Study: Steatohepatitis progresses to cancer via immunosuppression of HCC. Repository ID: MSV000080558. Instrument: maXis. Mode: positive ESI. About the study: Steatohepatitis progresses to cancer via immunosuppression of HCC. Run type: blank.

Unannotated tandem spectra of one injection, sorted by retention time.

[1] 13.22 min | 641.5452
641.5473, 999; 639.5317, 367; 638.5121, 23; 210.8857, 15; 306.8907, 14; 612.4271, 14; 305.8732, 13; 638.1847, 13; 200.9355, 11; 333.2647, 10; 639.4020, 10; 627.8203, 9; 212.9937, 9; 273.1692, 9; 622.9371, 9; 476.8210, 8; 566.7043, 8; 639.6725, 8

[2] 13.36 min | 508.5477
508.5423, 999; 254.2790, 101; 256.2589, 92; 457.8453, 90; 415.7955, 62; 153.9437, 59; 190.1085, 55; 414.8040, 53; 284.2953, 48; 257.2670, 44; 285.2963, 44; 132.9828, 35; 298.0162, 31

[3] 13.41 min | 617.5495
615.5789, 999; 617.5503, 448; 615.5283, 304; 614.5292, 111; 190.9006, 94; 135.1183, 82; 215.1476, 69; 459.4144, 64; 120.0885, 58; 366.3421, 56; 441.4142, 56; 107.0814, 54; 267.1748, 54; 452.6937, 54; 245.9273, 52; 422.3854, 52; 584.4006, 52; 163.1480, 51

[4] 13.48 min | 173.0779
173.0787, 999; 130.0624, 134; 127.1343, 106

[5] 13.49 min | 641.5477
641.5467, 999; 639.5315, 388; 123.0452, 18; 565.0076, 18; 638.5125, 17; 215.1432, 16; 159.1424, 14; 245.9485, 12; 622.9891, 12; 637.0013, 12; 529.5054, 11; 226.9491, 11; 365.9970, 11; 492.9771, 11; 639.4336, 11; 333.9201, 10; 622.6605, 10; 184.8855, 9

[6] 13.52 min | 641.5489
641.5494, 999; 639.5341, 397; 639.9471, 31; 639.4410, 30; 639.3953, 28; 629.7610, 20; 258.9232, 19; 360.2570, 17; 610.1874, 17; 625.4001, 16; 622.4230, 14; 166.1128, 14; 340.2556, 14; 454.7459, 14; 470.9692, 14; 300.2920, 13; 591.3922, 13; 298.9727, 12

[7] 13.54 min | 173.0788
173.0787, 999; 133.0763, 111; 127.9675, 44

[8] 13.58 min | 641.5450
641.5472, 999; 639.5331, 496; 639.9346, 24; 639.4467, 18; 137.0537, 16; 623.4282, 16; 624.1766, 16; 638.5099, 16; 622.4547, 16; 637.5135, 16; 596.8447, 15; 639.3415, 13; 302.9560, 12; 565.5745, 12; 622.5565, 12; 635.8751, 12; 226.9530, 12; 496.3396, 12

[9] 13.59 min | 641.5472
641.5466, 999; 639.5306, 428; 639.4228, 30; 332.2671, 21; 622.9337, 20; 639.9496, 16; 297.2805, 16; 634.4358, 16; 638.5468, 16; 186.1199, 15; 339.2834, 14; 305.1010, 13; 99.0774, 12; 331.9555, 12; 341.3470, 12; 474.3739, 12; 467.4664, 11; 308.9126, 11

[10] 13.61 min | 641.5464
641.5458, 999; 639.5311, 430; 622.6011, 23; 207.1642, 21; 639.4496, 21; 325.2176, 20; 293.1822, 20; 244.1662, 19; 102.1270, 19; 357.2741, 18; 639.2166, 18; 638.1375, 17; 137.1107, 16; 283.2015, 16; 81.0316, 15; 360.2599, 15; 575.5372, 15; 396.9812, 14

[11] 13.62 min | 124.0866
124.0867, 999; 123.0904, 272; 124.0404, 111; 123.0513, 34; 123.9545, 30; 124.0594, 23

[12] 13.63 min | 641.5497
641.5478, 999; 639.5353, 237; 507.3594, 22; 622.6514, 15; 281.1344, 14; 638.5201, 14; 247.8368, 13; 576.7891, 13; 638.5880, 13; 424.8447, 12; 302.2192, 11; 626.6004, 11; 639.3828, 11; 639.9376, 11; 408.7812, 10; 565.0229, 10; 622.6877, 10; 157.1176, 10

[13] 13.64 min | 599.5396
599.5432, 999; 597.5192, 244; 362.9290, 201; 596.3829, 166; 278.9297, 149; 226.9504, 141; 596.5944, 103; 573.4125, 98; 311.9958, 95; 313.3436, 89; 597.6686, 83; 522.9661, 72; 551.5369, 66; 184.8909, 57; 205.1062, 57; 434.8321, 57; 161.0138, 52; 300.2869, 52

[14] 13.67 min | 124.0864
124.0864, 999; 83.0574, 15

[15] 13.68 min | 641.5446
641.5477, 999; 639.5300, 378; 639.3483, 23; 409.2806, 21; 532.0193, 20; 175.8253, 17; 639.4240, 17; 374.0109, 16; 330.2735, 15; 158.9624, 15; 623.4180, 15; 302.6690, 14; 127.1396, 14; 355.0518, 14; 425.9320, 14; 445.2831, 13; 599.0777, 13; 425.3509, 12

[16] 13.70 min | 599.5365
599.5384, 999; 597.5218, 178; 226.9574, 80; 272.9109, 60; 356.0426, 56; 90.9765, 54; 135.1129, 54; 328.3163, 47; 344.7874, 47; 597.3677, 47; 177.1174, 45; 213.0109, 45; 560.1535, 45; 511.6790, 41; 550.5024, 36; 558.2273, 36; 597.6115, 36; 431.0828, 34

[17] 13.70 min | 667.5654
667.5662, 999; 665.9490, 426; 665.5286, 110; 665.9024, 110; 665.8488, 107; 453.7346, 100; 654.1843, 100; 570.4608, 97; 664.5596, 94; 430.3855, 91; 496.8297, 91; 330.2439, 88; 359.1508, 85; 665.1260, 82; 666.0513, 82; 665.4671, 76; 81.0300, 73; 264.1862, 73

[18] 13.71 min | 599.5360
599.5355, 999; 496.3344, 80; 226.9494, 76; 597.8904, 74; 297.2578, 62; 271.1160, 56; 597.5151, 56; 596.5961, 53; 218.9177, 51; 409.1935, 47; 295.0106, 45; 217.1429, 40; 467.8054, 38; 133.9757, 36; 200.1145, 36; 525.2734, 36; 294.9340, 35; 371.1604, 35

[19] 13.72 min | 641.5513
641.5492, 999; 639.5307, 230; 639.4155, 18; 638.3903, 15; 305.8839, 15; 638.2554, 14; 622.9242, 13; 299.9824, 12; 620.5811, 12; 622.4201, 12; 638.5183, 12; 318.2274, 11; 605.9031, 11; 332.2762, 11; 470.9527, 11; 470.8941, 11; 574.6265, 10; 175.1385, 10

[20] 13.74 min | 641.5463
641.5447, 999; 639.5297, 375; 140.1413, 20; 622.6950, 19; 639.5923, 18; 592.8441, 17; 524.3354, 15; 542.2869, 15; 638.5045, 15; 306.8970, 14; 417.2735, 14; 298.0605, 13; 389.8412, 13; 546.6261, 12; 621.4199, 12; 539.7394, 11; 622.6128, 11; 639.3806, 11

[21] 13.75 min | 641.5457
641.5467, 999; 639.5296, 210; 639.4412, 23; 639.1784, 22; 325.2196, 19; 638.5115, 18; 407.2127, 17; 331.2341, 14; 303.8863, 14; 456.2113, 14; 638.7650, 13; 570.6893, 13; 306.1622, 12; 506.9440, 12; 639.1231, 12; 244.1649, 11; 490.8073, 11; 635.7568, 11

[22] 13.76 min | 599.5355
599.5320, 999; 222.9721, 82; 226.9500, 74; 596.4214, 61; 200.9450, 55; 291.2202, 53; 362.9268, 50; 133.9318, 48; 532.9639, 48; 550.5115, 48; 595.7887, 46; 597.6069, 42; 125.0813, 40; 434.3672, 40; 554.5674, 40; 488.7691, 38; 535.4154, 38; 428.7955, 36

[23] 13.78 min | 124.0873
124.0872, 999; 83.0618, 35

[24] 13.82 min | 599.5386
599.5356, 999; 226.9453, 177; 597.5333, 168; 362.9250, 92; 158.9682, 87; 527.6961, 79; 596.5897, 70; 123.0540, 65; 274.2590, 63; 592.3034, 63; 366.3693, 52; 554.9869, 52; 578.5599, 52; 260.0091, 50; 340.8983, 50; 597.6022, 50; 146.9114, 48; 184.8907, 48

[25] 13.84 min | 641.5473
641.5458, 999; 639.5300, 330; 235.1595, 20; 377.9120, 18; 638.6540, 17; 522.3400, 16; 438.7898, 15; 479.0124, 15; 330.2478, 14; 630.3724, 14; 596.9147, 13; 639.4100, 13; 307.7081, 13; 458.7636, 13; 622.9023, 12; 361.2824, 12; 547.1627, 12; 596.8428, 12

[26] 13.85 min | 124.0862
124.0870, 999; 123.0904, 237; 124.0641, 77; 123.9646, 54; 123.0555, 40; 123.1422, 30

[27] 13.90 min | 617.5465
617.5471, 999; 615.5642, 624; 615.5316, 555; 614.5141, 299; 123.1150, 256; 532.3664, 184; 438.3345, 138; 331.2617, 134; 206.1340, 126; 235.0326, 122; 266.2401, 122; 352.8072, 111; 224.1779, 107; 226.9497, 92; 233.1745, 92; 344.1382, 92; 347.2863, 92; 579.0130, 92

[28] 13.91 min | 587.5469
587.5516, 999; 585.5522, 77; 506.6808, 75; 569.4830, 62; 101.0717, 60; 87.0783, 58; 585.3264, 56; 190.9000, 54; 115.9644, 52; 289.8777, 50; 516.3466, 48; 292.2279, 44; 438.2921, 42; 538.0134, 42; 585.4306, 39; 184.9818, 37; 546.8958, 37; 284.7931, 33

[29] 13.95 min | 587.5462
587.5444, 999; 325.2259, 104; 585.4269, 61; 541.0499, 59; 545.0310, 59; 226.2457, 55; 352.8900, 55; 437.1964, 53; 119.0851, 49; 134.0166, 47; 282.8188, 45; 584.9183, 45; 518.0781, 38; 184.8878, 36; 506.5260, 34; 585.3075, 32; 531.4072, 30; 530.3674, 28

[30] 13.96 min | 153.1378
153.1387, 999; 153.1027, 168; 152.0797, 111; 152.1154, 95
